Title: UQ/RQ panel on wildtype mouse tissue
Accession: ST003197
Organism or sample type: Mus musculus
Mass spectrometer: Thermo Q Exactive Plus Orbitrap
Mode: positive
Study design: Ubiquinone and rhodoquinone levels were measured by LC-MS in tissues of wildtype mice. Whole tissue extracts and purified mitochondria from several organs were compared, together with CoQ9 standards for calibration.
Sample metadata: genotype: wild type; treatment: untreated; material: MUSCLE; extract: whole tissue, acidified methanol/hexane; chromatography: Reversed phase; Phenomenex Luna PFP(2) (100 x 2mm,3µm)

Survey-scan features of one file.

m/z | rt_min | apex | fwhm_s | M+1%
685.391 | 0.10 | 5.0e4 | 3 | 49
729.417 | 0.10 | 4.0e4 | 2 | -
625.395 | 0.10 | 2.2e4 | 3 | -
641.367 | 0.10 | 5.1e4 | 2 | 42
773.438 | 0.10 | 2.6e4 | 3 | -
787.615 | 0.11 | 5.4e4 | 6 | -
787.593 | 0.31 | 5.6e4 | 2 | -
604.536 | 0.32 | 2.2e4 | 7 | -
708.502 | 0.32 | 5.7e4 | 1 | 34
713.445 | 0.32 | 4.6e4 | 1 | -
701.408 | 0.32 | 4.6e4 | 1 | 44
620.439 | 0.32 | 4.1e4 | 2 | -
601.524 | 0.32 | 2.6e4 | 5 | -
773.439 | 0.44 | 3.8e4 | 1 | 40
817.463 | 0.44 | 2.5e4 | 1 | -
628.391 | 0.45 | 2.0e4 | 2 | -
749.527 | 0.47 | 2.5e4 | 2 | -
749.522 | 0.47 | 2.6e4 | 6 | -
784.598 | 0.47 | 2.8e4 | 6 | -
744.589 | 0.47 | 2.7e4 | 3 | -
808.595 | 0.47 | 2.5e4 | 5 | 47
818.605 | 0.47 | 2.4e4 | 8 | -
872.721 | 0.47 | 3.1e4 | 4 | 56
774.601 | 0.47 | 2.1e4 | 5 | -
861.496 | 0.48 | 4.7e4 | 1 | -
818.466 | 0.48 | 3.6e4 | 1 | -
601.525 | 0.48 | 3.3e4 | 3 | 41
701.408 | 0.48 | 3.2e4 | 1 | -
752.524 | 0.48 | 2.6e4 | 2 | -
678.481 | 0.48 | 2.1e4 | 4 | -
680.485 | 0.48 | 5.0e4 | 1 | -
817.457 | 0.48 | 4.3e4 | 1 | -
757.449 | 0.48 | 2.7e4 | 1 | -
634.455 | 0.48 | 2.1e4 | 4 | -
722.498 | 0.48 | 2.1e4 | 4 | -
608.387 | 0.48 | 2.6e4 | 1 | 28
652.412 | 0.48 | 2.4e4 | 2 | 31
889.573 | 0.49 | 2.1e4 | 3 | -
759.581 | 0.49 | 2.6e4 | 3 | -
906.605 | 0.49 | 2.0e4 | 22 | -
773.440 | 0.57 | 3.6e4 | 1 | 47
625.395 | 0.57 | 3.3e4 | 1 | -
601.520 | 0.57 | 2.7e4 | 1 | -
708.506 | 0.62 | 2.9e4 | 2 | -
680.483 | 0.62 | 3.5e4 | 2 | -
842.585 | 0.63 | 2.5e4 | 106 | 35
669.420 | 0.63 | 2.9e4 | 1 | 39
713.444 | 0.63 | 2.0e4 | 2 | 44
787.614 | 0.64 | 5.6e4 | 6 | -
787.591 | 0.68 | 5.3e4 | 2 | -
674.507 | 0.69 | 3.7e4 | 2 | 42
614.445 | 0.72 | 2.5e4 | 2 | -
787.613 | 0.74 | 4.6e4 | 2 | -
787.592 | 0.77 | 5.6e4 | 2 | -
782.571 | 0.77 | 2.6e4 | 70 | -
784.595 | 0.77 | 2.1e4 | 19 | -
641.367 | 0.78 | 5.2e4 | 2 | 40
685.391 | 0.78 | 4.4e4 | 2 | 39
773.437 | 0.78 | 2.3e4 | 2 | 44
729.419 | 0.78 | 3.9e4 | 2 | 40
680.482 | 0.82 | 4.1e4 | 5 | 39
811.604 | 0.82 | 2.7e4 | 62 | -
651.535 | 0.83 | 2.0e4 | 41 | -
629.549 | 0.84 | 3.4e4 | 188 | -
601.524 | 0.85 | 2.2e4 | 4 | -
688.582 | 0.88 | 2.2e4 | 2 | -
708.492 | 0.91 | 4.5e4 | 3 | 45
747.500 | 0.94 | 2.5e4 | 35 | -
665.466 | 0.94 | 2.5e4 | 2 | -
625.395 | 1.01 | 4.7e4 | 1 | 41
817.461 | 1.01 | 4.4e4 | 1 | -
669.422 | 1.01 | 3.5e4 | 1 | 42
713.444 | 1.01 | 3.2e4 | 1 | -
701.411 | 1.01 | 2.5e4 | 1 | -
644.495 | 1.02 | 3.2e4 | 5 | -
600.466 | 1.06 | 3.1e4 | 4 | 37
665.463 | 1.08 | 2.5e4 | 3 | -
680.483 | 1.08 | 2.5e4 | 3 | 43
625.517 | 1.09 | 2.0e4 | 17 | -
787.592 | 1.10 | 5.3e4 | 2 | -
702.537 | 1.13 | 2.2e4 | 4 | 49
658.512 | 1.17 | 3.7e4 | 3 | 39
614.485 | 1.21 | 5.1e4 | 3 | 36
773.439 | 1.24 | 2.8e4 | 2 | 44
625.394 | 1.24 | 2.6e4 | 2 | 29
787.616 | 1.24 | 5.7e4 | 41 | -
817.455 | 1.24 | 2.2e4 | 4 | 35
801.689 | 1.28 | 2.4e4 | 62 | -
680.482 | 1.30 | 3.8e4 | 5 | 46
625.510 | 1.33 | 2.0e4 | 5 | -
669.422 | 1.34 | 5.6e4 | 1 | 51
861.501 | 1.34 | 4.8e4 | 1 | -
713.447 | 1.34 | 4.7e4 | 1 | -
701.409 | 1.34 | 4.5e4 | 1 | 43
708.503 | 1.34 | 3.9e4 | 9 | -
665.462 | 1.34 | 3.8e4 | 2 | -
601.523 | 1.34 | 3.6e4 | 5 | 41
604.537 | 1.34 | 2.3e4 | 10 | -
611.355 | 1.34 | 2.0e4 | 1 | -
655.386 | 1.34 | 2.0e4 | 1 | -
